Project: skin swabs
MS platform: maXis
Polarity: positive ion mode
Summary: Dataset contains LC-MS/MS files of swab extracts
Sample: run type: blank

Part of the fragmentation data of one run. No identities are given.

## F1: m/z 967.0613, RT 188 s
	565.9617 | 52
	677.9646 | 64
	789.9781 | 101
	922.0135 | 1000
	923.0203 | 150

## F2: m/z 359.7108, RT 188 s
	89.0620 | 167
	89.0795 | 139
	193.0500 | 1000
	223.1546 | 45
	228.1171 | 55
	237.0746 | 261
	239.1478 | 99
	249.0376 | 102
	267.0487 | 101
	303.0287 | 96
	317.0904 | 51
	325.0194 | 87
	325.1167 | 73
	329.6954 | 80
	331.1636 | 74
	340.2507 | 111
	343.1455 | 231
	344.1446 | 187

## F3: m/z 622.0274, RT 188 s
	225.9332 | 62
	228.9133 | 70
	248.9790 | 84
	252.9295 | 62
	269.9311 | 61
	288.9384 | 46
	289.9406 | 51
	300.1220 | 53
	311.9407 | 91
	327.0110 | 56
	368.2408 | 80
	371.0221 | 60
	393.9556 | 94
	416.1556 | 47
	431.3107 | 54
	432.1928 | 59
	459.2234 | 74
	477.9940 | 71
	478.9936 | 57
	522.1843 | 74
	539.9988 | 123
	564.8461 | 55
	569.3109 | 81
	602.0527 | 59
	602.1111 | 68
	619.3722 | 52
	620.3375 | 58
	622.0284 | 1000

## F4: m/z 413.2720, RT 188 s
	101.0592 | 206
	128.1031 | 158
	133.0846 | 206
	147.0968 | 174
	174.1130 | 197
	177.1106 | 303
	187.1163 | 264
	191.1251 | 236
	196.0811 | 211
	211.0917 | 186
	216.1254 | 193
	226.1058 | 248
	230.1317 | 186
	235.0431 | 165
	236.0920 | 158
	292.1750 | 298
	336.1978 | 516
	337.2110 | 177
	343.1594 | 259
	350.2058 | 200
	370.1539 | 156
	381.1937 | 303
	392.1895 | 163
	394.2475 | 424
	397.7404 | 1000
	398.2416 | 312
	406.7645 | 280
	413.2704 | 395

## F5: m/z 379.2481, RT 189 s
	89.0603 | 432
	132.0719 | 148
	133.0841 | 898
	175.0963 | 113
	177.1125 | 147
	199.1255 | 163
	221.1303 | 119
	226.1034 | 131
	232.1256 | 139
	243.1474 | 213
	254.1485 | 192
	256.1749 | 108
	263.1397 | 126
	276.1845 | 126
	283.1724 | 113
	284.1359 | 140
	287.1794 | 165
	309.1882 | 187
	339.0746 | 108
	340.1985 | 144
	351.2102 | 268
	362.2260 | 1000
	362.7247 | 455
	363.2170 | 152
	370.7218 | 263
	371.2426 | 155
	373.2172 | 501
	377.2031 | 121

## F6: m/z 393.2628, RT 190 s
	89.0589 | 489
	133.0864 | 786
	134.0859 | 415
	177.1104 | 1000
	198.9808 | 306
	219.1320 | 544
	221.1350 | 635
	231.1043 | 384
	238.0727 | 247
	265.0948 | 562
	305.1617 | 238
	306.1901 | 470
	307.2365 | 374
	309.1899 | 502
	313.1673 | 429
	317.1992 | 256
	348.1491 | 297
	353.2052 | 411
	370.1752 | 352
	375.7394 | 443
	391.2160 | 210

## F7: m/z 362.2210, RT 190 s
	89.0606 | 495
	91.0622 | 167
	107.0716 | 89
	117.0920 | 261
	131.0653 | 77
	133.0873 | 294
	136.0056 | 125
	138.9038 | 48
	155.0959 | 96
	170.1177 | 122
	177.0952 | 96
	177.1156 | 237
	193.0488 | 1000
	195.1072 | 92
	195.1255 | 92
	210.1251 | 133
	211.1116 | 114
	221.1431 | 165
	228.1278 | 103
	232.0295 | 58
	234.0801 | 79
	243.1521 | 113
	309.2097 | 108
	336.2188 | 93
	338.2274 | 72
	343.1446 | 83
	353.2349 | 74

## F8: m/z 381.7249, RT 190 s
	89.0586 | 852
	103.0747 | 367
	133.0860 | 865
	134.0819 | 215
	144.0771 | 283
	166.0901 | 325
	170.9948 | 267
	175.0938 | 418
	177.1062 | 502
	177.1607 | 209
	188.1025 | 1000
	204.1226 | 238
	210.1151 | 383
	214.1416 | 299
	221.1370 | 354
	239.1486 | 222
	259.0327 | 315
	276.1569 | 350
	307.1808 | 206
	311.1726 | 235
	339.2400 | 418
	340.1999 | 315
	345.1720 | 296
	347.1668 | 212
	362.8454 | 302
	371.7503 | 264
	373.2145 | 470
	373.7041 | 257

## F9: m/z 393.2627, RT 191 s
	103.0366 | 833
	131.0725 | 722
	186.1183 | 463
	197.9906 | 657
	280.1271 | 333
	304.2076 | 611
	340.0169 | 797
	346.2206 | 1000
	350.2179 | 417
	353.0862 | 815
	364.0261 | 556
	383.0799 | 296
	391.1978 | 222

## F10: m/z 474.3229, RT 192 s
	103.0785 | 138
	133.0770 | 75
	133.0911 | 165
	147.0802 | 68
	147.0997 | 70
	172.0619 | 89
	176.1070 | 66
	177.1102 | 133
	191.1315 | 144
	205.1439 | 80
	251.1399 | 67
	253.1666 | 66
	278.0974 | 118
	278.1374 | 72
	279.1788 | 63
	288.9353 | 71
	335.2065 | 72
	362.7400 | 81
	378.1697 | 80
	381.2547 | 84
	393.2152 | 76
	403.2600 | 65
	437.2725 | 75
	457.2983 | 1000
	460.3088 | 65
	472.1888 | 71
	472.3176 | 234
	474.3290 | 721

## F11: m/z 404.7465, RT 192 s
	89.0597 | 861
	133.0860 | 1000
	134.0885 | 222
	157.0806 | 98
	177.1143 | 521
	188.1062 | 402
	199.1294 | 127
	210.1222 | 185
	217.1031 | 119
	239.1544 | 139
	243.1612 | 168
	254.1469 | 155
	262.1285 | 199
	265.1640 | 100
	287.1409 | 144
	288.1833 | 125
	290.7973 | 100
	307.1952 | 125
	347.1655 | 123
	349.1870 | 136
	350.2242 | 147
	354.2442 | 95
	373.2194 | 111
	391.1934 | 112
	395.2263 | 854
	395.7285 | 283
	402.0890 | 135
	403.2143 | 521

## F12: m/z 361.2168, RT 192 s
	90.9833 | 225
	98.0594 | 170
	115.0743 | 36
	217.1045 | 146
	233.0746 | 160
	239.0853 | 139
	246.0443 | 41
	253.0742 | 60
	253.1967 | 96
	257.1352 | 119
	279.9387 | 104
	282.1890 | 131
	310.1125 | 89
	319.8736 | 154
	339.2353 | 93
	340.9912 | 99
	359.1883 | 53
	359.2310 | 28
	361.2206 | 1000

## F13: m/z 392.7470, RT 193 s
	89.0554 | 367
	111.0728 | 229
	124.0742 | 258
	133.0868 | 1000
	139.0368 | 63
	155.0991 | 343
	168.1090 | 158
	175.0963 | 316
	177.1143 | 978
	195.1820 | 126
	199.1200 | 355
	209.1190 | 156
	229.1620 | 97
	239.1463 | 160
	269.0469 | 95
	302.1837 | 73
	336.8557 | 134
	348.2122 | 166
	353.2109 | 168
	354.2286 | 174
	370.2407 | 57
	374.0317 | 114
	376.2314 | 85
	377.1973 | 114
	384.2342 | 266
	391.1760 | 116

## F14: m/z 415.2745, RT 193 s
	87.0442 | 288
	87.0675 | 306
	131.0689 | 387
	133.0826 | 748
	175.1024 | 230
	177.1123 | 771
	203.1327 | 90
	220.9570 | 297
	221.1160 | 365
	221.1373 | 297
	228.1191 | 473
	265.1510 | 243
	265.1803 | 275
	293.1879 | 230
	341.1748 | 284
	353.2092 | 496
	397.2454 | 1000
	397.3083 | 333
	412.1815 | 437

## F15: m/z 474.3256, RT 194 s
	88.0452 | 236
	133.0863 | 733
	133.1181 | 377
	177.1123 | 189
	177.1368 | 264
	245.1472 | 390
	249.1638 | 223
	251.1271 | 186
	269.1250 | 167
	269.8106 | 195
	274.1434 | 239
	293.1876 | 138
	311.2115 | 261
	337.2232 | 157
	341.1438 | 208
	357.1741 | 233
	357.9929 | 176
	366.1187 | 160
	381.2458 | 167
	391.1622 | 151
	391.1929 | 299
	432.0454 | 211
	437.0498 | 271
	449.2104 | 283
	453.9365 | 126
	457.2953 | 1000
	457.3714 | 201
	457.7832 | 283

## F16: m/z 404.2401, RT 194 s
	89.0601 | 568
	99.0801 | 235
	113.0652 | 186
	133.0877 | 748
	134.0909 | 211
	169.0200 | 163
	177.1124 | 385
	193.0478 | 1000
	208.0598 | 310
	212.1449 | 247
	221.1381 | 244
	226.0982 | 247
	227.0690 | 224
	254.1410 | 213
	265.1703 | 241
	265.1953 | 244
	266.1894 | 219
	267.1852 | 125
	304.1329 | 252
	323.2252 | 183
	347.1969 | 144
	360.2035 | 161
	385.2348 | 271
	387.1637 | 194
	391.1888 | 235
	395.2281 | 543
	395.7323 | 554
	396.2276 | 161

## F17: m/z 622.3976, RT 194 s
	117.0928 | 261
	131.0723 | 183
	133.0866 | 194
	147.1021 | 212
	188.9584 | 183
	227.9226 | 215
	232.9177 | 220
	246.9157 | 223
	250.9070 | 185
	256.0570 | 175
	269.9623 | 210
	291.9386 | 376
	332.0300 | 245
	347.2154 | 207
	352.0251 | 177
	359.1485 | 237
	393.1109 | 177
	415.9647 | 237
	455.9811 | 264
	539.9984 | 282
	558.0104 | 210
	574.2988 | 188
	582.3185 | 266
	589.1995 | 207
	596.9971 | 218
	619.3466 | 280
	619.8788 | 212
	622.4063 | 1000

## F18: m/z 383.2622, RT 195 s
	89.0614 | 295
	103.0755 | 378
	118.0953 | 274
	133.0853 | 137
	147.1008 | 344
	161.1178 | 502
	161.1850 | 95
	177.1051 | 349
	179.1323 | 311
	191.1291 | 436
	205.1071 | 286
	205.1469 | 552
	222.1488 | 340
	227.1447 | 125
	228.1154 | 324
	232.1317 | 452
	235.0391 | 166
	244.0832 | 75
	267.1750 | 104
	281.1982 | 274
	283.1661 | 320
	292.1151 | 183
	293.6760 | 577
	307.0938 | 274
	314.1348 | 216
	325.3935 | 50
	328.0284 | 154
	383.2605 | 1000

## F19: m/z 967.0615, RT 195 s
	228.1283 | 58
	565.9684 | 61
	789.9927 | 103
	864.0027 | 47
	922.0159 | 1000
	923.0279 | 307
	924.0464 | 47

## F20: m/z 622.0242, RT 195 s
	125.9927 | 76
	193.0518 | 66
	203.9781 | 73
	247.9650 | 49
	269.9315 | 57
	277.0847 | 66
	283.1736 | 49
	289.9445 | 46
	296.1147 | 46
	300.8214 | 53
	314.9348 | 49
	319.1830 | 54
	332.0050 | 78
	393.9546 | 52
	395.9519 | 53
	395.9756 | 68
	416.9391 | 47
	429.2729 | 59
	433.9984 | 68
	480.2441 | 56
	509.9756 | 64
	511.9493 | 57
	518.2227 | 46
	565.9706 | 64
	576.9170 | 68
	620.2971 | 92
	620.4318 | 46
	622.0310 | 1000

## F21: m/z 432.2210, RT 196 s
	90.0615 | 99
	176.1266 | 90
	193.0475 | 268
	193.2466 | 24
	194.0531 | 74
	203.1312 | 133
	204.0084 | 68
	228.1214 | 253
	246.0368 | 87
	308.1143 | 68
	322.9458 | 48
	325.1829 | 79
	369.0676 | 78
	369.1729 | 61
	371.2209 | 95
	371.3324 | 52
	377.1596 | 97
	387.1596 | 269
	393.2178 | 79
	407.2229 | 89
	408.2520 | 81
	414.1761 | 260
	415.1151 | 68
	421.7121 | 80
	424.7465 | 85
	429.3217 | 50
	430.2602 | 74
	432.2210 | 1000

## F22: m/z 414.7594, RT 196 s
	89.0594 | 1000
	90.0616 | 317
	102.0674 | 362
	133.0843 | 571
	134.0921 | 276
	149.0196 | 365
	157.0838 | 225
	160.0947 | 333
	175.0934 | 336
	177.1127 | 651
	179.1255 | 254
	221.1390 | 387
	228.1193 | 305
	243.1431 | 263
	244.1121 | 267
	265.1686 | 229
	279.1308 | 263
	287.1412 | 381
	287.1879 | 416
	309.1868 | 289
	311.1830 | 333
	317.1798 | 206
	321.1868 | 365
	363.1621 | 286
	397.2387 | 476
	406.2453 | 406
	406.7515 | 270
	406.7786 | 279

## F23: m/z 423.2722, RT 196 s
	89.0603 | 251
	133.0855 | 1000
	133.1126 | 150
	144.0789 | 190
	150.0251 | 127
	177.1098 | 318
	179.1213 | 134
	195.1186 | 146
	197.1093 | 248
	199.1369 | 242
	232.1287 | 150
	243.1482 | 347
	265.1624 | 110
	283.1777 | 114
	326.0104 | 109
	327.2207 | 98
	346.9841 | 181
	371.2258 | 246
	391.2037 | 226
	395.2292 | 114
	406.2510 | 394
	406.7493 | 358
	407.2632 | 210
	414.7672 | 306
	415.2546 | 128
	417.2380 | 526
	417.7306 | 474
	423.2738 | 110

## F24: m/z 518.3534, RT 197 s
	133.0854 | 189
	157.0857 | 151
	177.1213 | 147
	191.1235 | 140
	193.0456 | 158
	199.1310 | 272
	205.1367 | 164
	208.9817 | 160
	216.1533 | 221
	221.1374 | 237
	229.8335 | 118
	235.9909 | 211
	261.1978 | 134
	267.1858 | 193
	281.0544 | 160
	346.1289 | 184
	349.1809 | 136
	351.2374 | 213
	357.2271 | 158
	384.7447 | 164
	432.2673 | 173
	472.2279 | 149
	475.2763 | 164
	501.3268 | 998
	501.4015 | 140
	502.3360 | 121
	516.1364 | 127
	518.3464 | 1000

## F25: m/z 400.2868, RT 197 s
	89.0594 | 148
	99.9878 | 71
	101.0626 | 96
	103.0835 | 88
	131.0687 | 55
	133.0852 | 143
	147.0988 | 222
	148.1035 | 124
	161.1183 | 63
	191.1073 | 81
	191.1257 | 186
	194.0475 | 101
	195.0634 | 85
	206.1488 | 88
	218.1403 | 60
	219.1572 | 116
	247.0593 | 82
	249.1683 | 54
	255.2356 | 97
	267.1796 | 54
	279.2852 | 72
	300.2141 | 57
	307.1584 | 95
	314.7170 | 87
	349.1790 | 74
	383.2664 | 1000
	384.1918 | 57
	384.2669 | 316

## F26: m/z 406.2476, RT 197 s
	89.0552 | 134
	133.0831 | 335
	134.0900 | 153
	149.0590 | 163
	175.1004 | 148
	177.1133 | 348
	180.1024 | 148
	187.1096 | 171
	193.0509 | 1000
	194.0557 | 136
	221.1506 | 285
	228.1210 | 155
	231.1104 | 159
	237.0808 | 277
	256.0845 | 96
	266.1158 | 193
	309.1907 | 81
	341.8264 | 136
	364.1954 | 144
	387.1588 | 126
	388.1701 | 124
	388.2437 | 195
	391.1981 | 179
	396.7426 | 175
	404.2298 | 152
	406.2518 | 596

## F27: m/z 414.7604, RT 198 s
	77.0651 | 336
	89.0632 | 410
	102.0535 | 410
	103.0358 | 340
	107.9678 | 361
	133.0879 | 1000
	155.0985 | 377
	175.0928 | 234
	201.1104 | 205
	214.0728 | 394
	220.2726 | 205
	221.1420 | 307
	235.1493 | 426
	263.1640 | 205
	267.9199 | 303
	278.1584 | 287
	287.1379 | 258
	312.1223 | 307
	351.0121 | 271
	354.0131 | 209
	357.2033 | 213
	358.0853 | 238
	377.0980 | 242
	377.8252 | 229
	397.2443 | 988
	398.2488 | 394
	412.1923 | 332
	413.2149 | 279

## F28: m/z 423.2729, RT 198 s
	102.0683 | 460
	121.0846 | 665
	133.0868 | 460
	188.1033 | 466
	207.1039 | 571
	230.2119 | 118
	233.0679 | 565
	248.0404 | 422
	254.1600 | 273
	255.1607 | 317
	265.1710 | 342
	267.1644 | 422
	309.1630 | 652
	329.0695 | 491
	343.1057 | 106
	353.2173 | 335
	363.9982 | 236
	364.2346 | 304
	375.1875 | 472
	384.1250 | 236
	403.0555 | 634
	404.2449 | 298
	406.2736 | 1000
	414.7707 | 491
	421.2111 | 764
	421.3199 | 286

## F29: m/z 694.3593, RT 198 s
	103.0749 | 52
	176.1266 | 49
	193.0488 | 113
	195.0720 | 53
	220.1408 | 85
	228.1116 | 75
	264.1643 | 44
	305.1780 | 55
	354.2094 | 65
	356.8866 | 30
	394.0957 | 56
	394.2411 | 29
	404.9547 | 42
	411.0701 | 30
	456.2160 | 36
	457.2355 | 53
	536.9197 | 36
	542.0451 | 31
	571.0350 | 34
	574.2108 | 59
	615.2482 | 66
	627.9738 | 42
	657.3763 | 48
	660.1225 | 60
	674.4009 | 26
	675.3654 | 53
	675.4047 | 26
	694.3641 | 1000

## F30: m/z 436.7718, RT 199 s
	89.0607 | 646
	117.0917 | 133
	133.0871 | 1000
	135.0944 | 131
	155.1115 | 220
	164.9998 | 114
	175.1024 | 121
	177.1174 | 268
	177.1689 | 164
	196.1246 | 130
	209.1150 | 114
	210.1402 | 111
	215.1347 | 123
	221.1429 | 100
	233.0742 | 114
	234.0117 | 249
	262.8943 | 112
	306.1983 | 159
	307.1768 | 116
	310.8817 | 100
	311.1858 | 140
	326.7208 | 242
	330.0095 | 121
	394.2592 | 111
	403.1900 | 149
	428.2603 | 144
	428.7647 | 230
	434.2239 | 116

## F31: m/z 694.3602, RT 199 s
	178.1216 | 186
	220.1534 | 199
	228.1135 | 194
	285.1059 | 99
	300.0185 | 108
	304.2126 | 140
	310.7607 | 140
	347.0980 | 139
	353.9861 | 118
	412.0275 | 192
	413.9671 | 156
	416.8751 | 80
	419.1984 | 78
	449.9523 | 104
	466.0549 | 72
	466.3951 | 123
	477.0109 | 116
	482.9645 | 83
	505.0894 | 156
	544.2872 | 268
	603.2769 | 82
	617.7834 | 118
	630.9963 | 85
	644.0677 | 104
	657.0098 | 89
	658.0782 | 156
	678.2039 | 99
	694.3649 | 1000

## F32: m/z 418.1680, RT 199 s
	149.0244 | 329
	169.0972 | 260
	178.1122 | 286
	186.0843 | 204
	193.0454 | 1000
	194.0540 | 250
	226.1065 | 161
	237.0766 | 237
	279.1550 | 243
	284.8464 | 197
	294.1588 | 243
	296.1927 | 207
	338.2190 | 76
	349.1820 | 306
	361.2152 | 211
	370.9730 | 234
	380.2249 | 148
	395.9449 | 174
	400.2591 | 105
	403.1570 | 118
	415.0903 | 273

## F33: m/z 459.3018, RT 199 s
	124.0706 | 634
	133.0865 | 1000
	177.1101 | 481
	191.1297 | 474
	228.1169 | 250
	233.0793 | 353
	248.0992 | 366
	267.1632 | 308
	286.9299 | 583
	313.0966 | 468
	316.1956 | 711
	327.0378 | 436
	366.6853 | 500
	397.2347 | 532
	399.2532 | 506
	401.2399 | 429
	412.9556 | 423
	416.2178 | 340
	418.2806 | 295
	420.1663 | 391
	425.1511 | 186
	425.1809 | 442
	428.2499 | 423
	441.2688 | 833
	457.2477 | 359
	459.2969 | 609

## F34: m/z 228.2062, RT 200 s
	80.9497 | 95
	149.0011 | 90
	149.0611 | 80
	156.1428 | 97
	183.1494 | 1000
	184.1532 | 171
	228.2061 | 475

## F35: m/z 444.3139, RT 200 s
	103.0428 | 46
	117.0906 | 70
	133.0831 | 84
	139.1121 | 49
	147.1026 | 137
	149.0231 | 59
	161.1183 | 90
	163.0674 | 70
	177.1082 | 45
	191.1263 | 114
	192.1394 | 85
	205.1452 | 94
	208.1453 | 70
	221.1226 | 44
	228.1268 | 111
	237.0809 | 43
	262.9624 | 44
	263.1802 | 121
	294.1993 | 53
	350.0294 | 58
	369.2494 | 135
	427.2909 | 1000
	428.2593 | 131
	428.2929 | 228
	429.3095 | 45
	431.1906 | 45
	442.3082 | 79
	444.3188 | 484

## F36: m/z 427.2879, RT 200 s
	87.0419 | 200
	89.0616 | 1000
	101.0557 | 231
	103.0746 | 652
	133.0878 | 548
	144.1026 | 179
	146.0978 | 301
	147.1006 | 392
	148.1057 | 187
	161.1106 | 239
	175.1001 | 281
	177.1076 | 239
	191.1293 | 218
	200.9941 | 177
	209.1433 | 239
	217.0739 | 247
	221.1436 | 273
	235.1517 | 291
	265.1103 | 234
	283.1686 | 195
	287.1505 | 190
	331.2191 | 174
	387.1772 | 166
	396.2720 | 293
	411.7486 | 218
	416.2934 | 182
	422.2215 | 327
	427.2877 | 636

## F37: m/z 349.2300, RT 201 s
	94.0617 | 142
	105.0691 | 148
	120.0813 | 158
	138.0861 | 103
	147.0974 | 215
	163.1119 | 208
	182.1161 | 314
	204.9654 | 109
	226.1391 | 263
	279.8922 | 121
	285.1816 | 142
	289.1822 | 103
	331.1790 | 75
	331.2105 | 144
	332.2032 | 1000
	333.2166 | 221
	337.1093 | 121
	347.2399 | 152

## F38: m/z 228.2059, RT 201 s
	147.0774 | 230
	183.1430 | 1000
	186.9501 | 41
	211.1093 | 304
	228.2064 | 511

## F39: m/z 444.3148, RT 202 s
	87.0413 | 143
	89.0539 | 91
	101.0564 | 122
	103.0772 | 88
	133.0839 | 302
	133.1054 | 103
	142.1233 | 91
	161.1167 | 96
	191.1270 | 88
	193.0491 | 91
	206.1461 | 88
	221.1149 | 91
	249.1620 | 152
	257.1563 | 99
	267.1855 | 131
	277.0981 | 90
	293.1911 | 129
	301.1350 | 85
	302.1951 | 87
	327.0926 | 109
	341.2358 | 92
	365.1197 | 91
	427.0392 | 91
	427.2927 | 1000
	428.2940 | 184
	442.3455 | 111
	442.7006 | 85
	444.3126 | 432

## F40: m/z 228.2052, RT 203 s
	80.9520 | 907
	138.9166 | 701
	163.9372 | 907
	182.1221 | 588
	183.1281 | 1000
	184.1161 | 742
	186.9549 | 484
	211.8903 | 598

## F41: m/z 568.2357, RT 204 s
	190.0064 | 52
	193.0435 | 67
	211.0550 | 59
	228.1141 | 73
	253.1162 | 71
	257.9509 | 14
	260.1419 | 56
	268.0783 | 73
	273.0689 | 94
	287.9703 | 96
	334.1605 | 75
	338.9839 | 45
	366.9719 | 27
	402.2115 | 70
	407.0679 | 37
	416.2529 | 43
	421.0907 | 55
	445.0722 | 90
	462.1735 | 48
	478.1369 | 67
	526.3631 | 10
	534.3070 | 46
	548.3315 | 19
	550.3324 | 51
	561.8571 | 38
	566.3567 | 44
	568.2420 | 1000

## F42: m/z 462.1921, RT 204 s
	112.0365 | 129
	166.1340 | 101
	193.0484 | 1000
	194.0514 | 122
	225.0816 | 84
	228.1386 | 97
	237.0768 | 299
	238.0840 | 64
	251.0533 | 273
	259.1005 | 94
	266.1786 | 82
	291.9101 | 55
	325.1345 | 64
	342.0967 | 97
	374.9793 | 134
	391.2240 | 131
	393.1830 | 116
	405.2471 | 119
	406.0092 | 122
	443.2664 | 89
	445.1682 | 267
	446.1806 | 84
	459.2888 | 82
	460.2617 | 295
	462.1983 | 96

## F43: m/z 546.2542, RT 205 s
	87.0387 | 124
	160.0925 | 114
	177.1107 | 114
	193.0537 | 379
	204.1219 | 149
	237.0677 | 117
	298.0502 | 192
	324.1443 | 122
	338.0161 | 129
	338.0519 | 116
	380.2205 | 167
	385.1729 | 116
	396.1288 | 170
	396.1634 | 221
	397.2372 | 138
	439.2884 | 140
	440.1815 | 116
	441.1967 | 163
	484.2194 | 181
	491.2604 | 144
	502.2331 | 1000
	503.1159 | 140
	511.7597 | 135
	514.1679 | 125
	530.2375 | 124
	530.3531 | 159
	537.3487 | 121
	546.2510 | 265

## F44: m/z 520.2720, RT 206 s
	89.0599 | 191
	133.0865 | 78
	152.1113 | 105
	193.0493 | 232
	237.0748 | 173
	254.1745 | 107
	281.0967 | 76
	308.1200 | 97
	348.0548 | 68
	363.0698 | 72
	398.9159 | 100
	414.2557 | 66
	415.0928 | 97
	415.1906 | 61
	462.9735 | 89
	469.1317 | 61
	474.7655 | 101
	476.2203 | 128
	478.1776 | 97
	480.1293 | 82
	480.9752 | 62
	493.7914 | 124
	502.2299 | 272
	503.2383 | 88
	503.2842 | 105
	517.2820 | 101
	517.3867 | 145
	520.2794 | 1000

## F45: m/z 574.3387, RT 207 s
	133.0895 | 365
	159.0642 | 167
	187.0958 | 501
	195.1218 | 249
	242.9313 | 276
	255.0889 | 369
	275.1501 | 498
	276.1666 | 246
	306.1967 | 164
	320.1744 | 235
	322.1263 | 461
	334.0073 | 174
	336.1931 | 256
	363.1991 | 177
	382.1704 | 177
	408.2395 | 212
	479.9592 | 184
	520.2354 | 198
	525.2934 | 201
	533.9077 | 256
	539.3018 | 406
	548.8013 | 276
	555.7378 | 198
	556.3193 | 212
	557.3320 | 201
	560.2753 | 191
	561.2711 | 328
	574.3422 | 1000

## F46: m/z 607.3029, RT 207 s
	160.0956 | 104
	187.0922 | 68
	193.0490 | 188
	217.0519 | 60
	248.1568 | 61
	262.1641 | 84
	292.1932 | 143
	293.1830 | 110
	308.1098 | 76
	333.0725 | 75
	349.2000 | 61
	352.1379 | 219
	353.1415 | 86
	366.1620 | 135
	367.1558 | 68
	391.1991 | 60
	396.1695 | 177
	397.1830 | 73
	454.2113 | 93
	528.2460 | 110
	560.2630 | 220
	562.2882 | 157
	563.2982 | 64
	572.2801 | 184
	590.2859 | 1000
	590.3558 | 117
	591.2861 | 250
	604.4069 | 83

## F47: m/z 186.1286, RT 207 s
	127.0937 | 169
	145.0996 | 42
	146.1152 | 263
	160.0089 | 99
	163.1171 | 1000
	164.1163 | 125
	169.0871 | 198
	169.1257 | 77
	181.1290 | 125
	186.1313 | 466

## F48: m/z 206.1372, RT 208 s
	102.0732 | 394
	130.0819 | 290
	188.1300 | 1000
	200.9414 | 347

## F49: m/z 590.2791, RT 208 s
	89.0619 | 403
	160.0286 | 315
	160.0960 | 474
	193.0448 | 227
	204.1264 | 396
	237.0807 | 373
	248.1482 | 302
	292.1704 | 292
	293.1914 | 214
	301.1089 | 312
	305.0827 | 253
	311.0803 | 253
	336.1982 | 260
	355.0448 | 214
	389.1678 | 282
	396.1705 | 1000
	416.0215 | 289
	430.2108 | 282
	439.0949 | 234
	440.1850 | 260
	503.3256 | 224
	518.2654 | 312
	546.2458 | 487
	554.1649 | 516
	557.3649 | 224
	572.3827 | 390
	581.3356 | 260
	590.2719 | 721

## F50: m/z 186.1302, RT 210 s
	127.0908 | 319
	130.0894 | 124
	145.0869 | 176
	145.1076 | 655
	146.1064 | 150
	147.0991 | 214
	163.1178 | 152
	168.1093 | 459
	186.1316 | 1000

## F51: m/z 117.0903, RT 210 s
	76.0314 | 147
	89.0606 | 230
	93.0341 | 59
	117.0925 | 1000
